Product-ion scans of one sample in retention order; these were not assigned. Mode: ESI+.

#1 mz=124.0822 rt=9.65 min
strong (>30%): 124.0823
medium (5-30%): 106.0649 83.0520 108.0411
weak (<5%): 85.0453 82.9282 116.9669

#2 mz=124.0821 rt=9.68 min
strong (>30%): 124.0820
weak (<5%): 93.9520 112.8385

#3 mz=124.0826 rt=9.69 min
strong (>30%): 124.0831
weak (<5%): 106.0620 108.0414 96.0524 81.0571 83.0561 120.9459

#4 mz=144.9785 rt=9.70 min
strong (>30%): 121.9618
medium (5-30%): 144.9777 123.9555 131.9597

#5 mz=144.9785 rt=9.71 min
strong (>30%): 121.9612
medium (5-30%): 144.9789 131.9582 123.9609

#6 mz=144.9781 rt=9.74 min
strong (>30%): 121.9611
medium (5-30%): 123.9599 144.9778 131.9572
weak (<5%): 122.9574

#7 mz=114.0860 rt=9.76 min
strong (>30%): 114.0871
medium (5-30%): 98.9999 108.0049 79.0456

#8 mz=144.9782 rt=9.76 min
strong (>30%): 121.9603
medium (5-30%): 144.9783 123.9593 131.9585

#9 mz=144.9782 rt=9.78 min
strong (>30%): 121.9620
medium (5-30%): 144.9788 131.9572 123.9580

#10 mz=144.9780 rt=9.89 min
strong (>30%): 121.9605
medium (5-30%): 123.9585 144.9784 131.9575

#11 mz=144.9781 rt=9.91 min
strong (>30%): 121.9612
medium (5-30%): 144.9773 123.9588 131.9581

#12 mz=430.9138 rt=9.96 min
strong (>30%): 226.9480 158.9610 90.9701
medium (5-30%): 227.9516 115.0716 162.9885 429.3061 398.1313 345.0729 197.0006 427.1077 184.8814 429.4031 82.9437 96.9157 176.9698 244.2055 293.1060 138.9013 202.9883 429.1395 134.9940 234.8994 428.3612 255.1589 428.3029 429.3482

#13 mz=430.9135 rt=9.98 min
strong (>30%): 226.9498 90.9697 158.9602
medium (5-30%): 184.8860 428.3561 298.9760 80.9419 294.9323 161.9680
weak (<5%): 176.9746 295.0962 252.8750 362.1542

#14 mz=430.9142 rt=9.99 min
strong (>30%): 226.9505 90.9690 158.9595
medium (5-30%): 159.9600
weak (<5%): 227.9484 178.1762 323.2415 93.0649 134.9950

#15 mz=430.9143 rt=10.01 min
strong (>30%): 226.9489 90.9702 158.9626
medium (5-30%): 184.8834
weak (<5%): 227.9486

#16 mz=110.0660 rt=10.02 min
strong (>30%): 97.0027 106.0087 110.0668
medium (5-30%): 88.0025 86.9949 97.9995 96.0038 88.9945 100.0063 105.0096 107.0051 99.9413

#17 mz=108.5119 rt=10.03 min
strong (>30%): 86.9978 96.0035 97.0031 87.9974 106.0084
medium (5-30%): 105.0088 85.9979 88.9969 98.0082 76.9251 94.9382 77.9925 100.0071

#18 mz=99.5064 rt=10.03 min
strong (>30%): 97.0033
medium (5-30%): 87.9983 98.0021 96.0032 86.9983 88.9969 78.9931

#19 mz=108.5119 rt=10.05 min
strong (>30%): 86.9966 96.0032
medium (5-30%): 95.0052 106.0082 97.0041 105.0077 98.0078 85.9998 107.0103 87.9996

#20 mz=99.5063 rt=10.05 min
strong (>30%): 97.0032 96.0023 86.9974 87.9969
medium (5-30%): 98.0020
weak (<5%): 88.9952 90.9417

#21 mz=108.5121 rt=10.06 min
strong (>30%): 96.0031 86.9973
medium (5-30%): 105.0080 95.0054 97.0032 85.9992 77.9919 98.0067

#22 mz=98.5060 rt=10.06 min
strong (>30%): 86.9972 96.0037 97.0035
medium (5-30%): 95.0053 87.9993 90.9408

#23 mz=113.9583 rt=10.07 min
strong (>30%): 90.9409 113.9579 108.9520
medium (5-30%): 100.9372 108.0065 98.9995 89.9944 100.0014
weak (<5%): 74.9279

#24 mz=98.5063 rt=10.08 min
strong (>30%): 96.0037 86.9980
medium (5-30%): 97.0040 90.9405 95.0062 86.0003

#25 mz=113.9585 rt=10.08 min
strong (>30%): 90.9413 113.9585
medium (5-30%): 108.9519 100.9375 108.0085 98.9992
weak (<5%): 102.0051

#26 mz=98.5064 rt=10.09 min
strong (>30%): 86.9976 96.0038
medium (5-30%): 97.0045 86.0004 77.9919
weak (<5%): 90.9422 95.0062

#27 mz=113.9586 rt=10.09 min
strong (>30%): 90.9416 113.9580 108.9528
medium (5-30%): 100.9377 108.0054

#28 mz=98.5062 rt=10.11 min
strong (>30%): 96.0033 86.9978
medium (5-30%): 95.0057 85.9996
weak (<5%): 97.0031 90.9394 77.9915

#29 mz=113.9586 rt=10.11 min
strong (>30%): 90.9409 113.9583 108.9529
medium (5-30%): 100.9378
weak (<5%): 108.0052

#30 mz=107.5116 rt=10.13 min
strong (>30%): 86.9980 95.0047 85.9987 96.0019
medium (5-30%): 105.0099 77.9921 90.9383 97.9454 106.0071 87.9956 84.0047 104.0117 100.0211 105.9277

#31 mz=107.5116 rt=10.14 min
strong (>30%): 86.0003 95.0060 86.9961
medium (5-30%): 96.0037 84.0054 105.0098 99.0052 93.0149 88.9222 94.0042 99.9404 86.0967 102.0245 89.0500 94.9080 74.9303 97.9464

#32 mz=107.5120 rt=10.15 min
strong (>30%): 95.0062 86.0003 86.9968
medium (5-30%): 76.9941 96.0021 93.0166 79.0489 90.9394 99.0509 80.0055 87.9654 88.9248

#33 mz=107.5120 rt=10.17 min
strong (>30%): 86.0000 86.9986
medium (5-30%): 95.0071 96.0030 105.0100 88.9258 98.0074 93.0143 75.0023 89.9340 84.0068 76.9937 104.0117 99.1237 95.0451
weak (<5%): 99.9422 77.9910 93.9492 100.9362 90.9380

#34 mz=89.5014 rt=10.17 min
strong (>30%): 86.9977
medium (5-30%): 85.9990 77.9918

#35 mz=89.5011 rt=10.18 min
strong (>30%): 86.9974
medium (5-30%): 85.9996 77.9915

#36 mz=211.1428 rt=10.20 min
strong (>30%): 211.1415
medium (5-30%): 86.0895 125.9786 84.9525 155.0914 149.9374 131.0347 155.1531 171.9936 98.0821 112.9520 204.9785 165.9975 171.0189 183.1270
weak (<5%): 114.0872 169.9413 138.1241 156.0834 176.0467 133.0838 143.9960 154.0718 166.9820 96.9339 148.9413

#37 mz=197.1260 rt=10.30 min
strong (>30%): 197.1266
medium (5-30%): 154.0718 98.0532 169.1243 144.9607 174.9714 124.1081 176.0088 176.9704 172.9630
weak (<5%): 124.9988 155.0776 83.0797 115.9591 116.9605 113.0691 128.9470 119.9444 126.9473 102.9636 115.9829 142.9598 180.0955 118.9372 133.9276 135.1019 148.9592 131.9375

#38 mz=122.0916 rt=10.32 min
strong (>30%): 105.0635
medium (5-30%): 90.9429 122.0932 99.9434 113.9608 108.0193 104.0017 88.9472
weak (<5%): 111.9640

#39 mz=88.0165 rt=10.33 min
strong (>30%): 77.9897 85.9989

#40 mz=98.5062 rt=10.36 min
strong (>30%): 86.9975 96.0028
medium (5-30%): 95.0061 90.9398 97.0026 88.0152

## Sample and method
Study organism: Homo sapiens
Acquired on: maXis
Material: culture supernatant
Method: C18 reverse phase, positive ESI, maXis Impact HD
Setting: aerobic
Extract: SPE, 100% methanol elution
Medium: tryptic soy broth
Strain: Enterococcus faecalis TX1322
Title: HMP cultures full set
Keywords: bacteria, cultures, gut
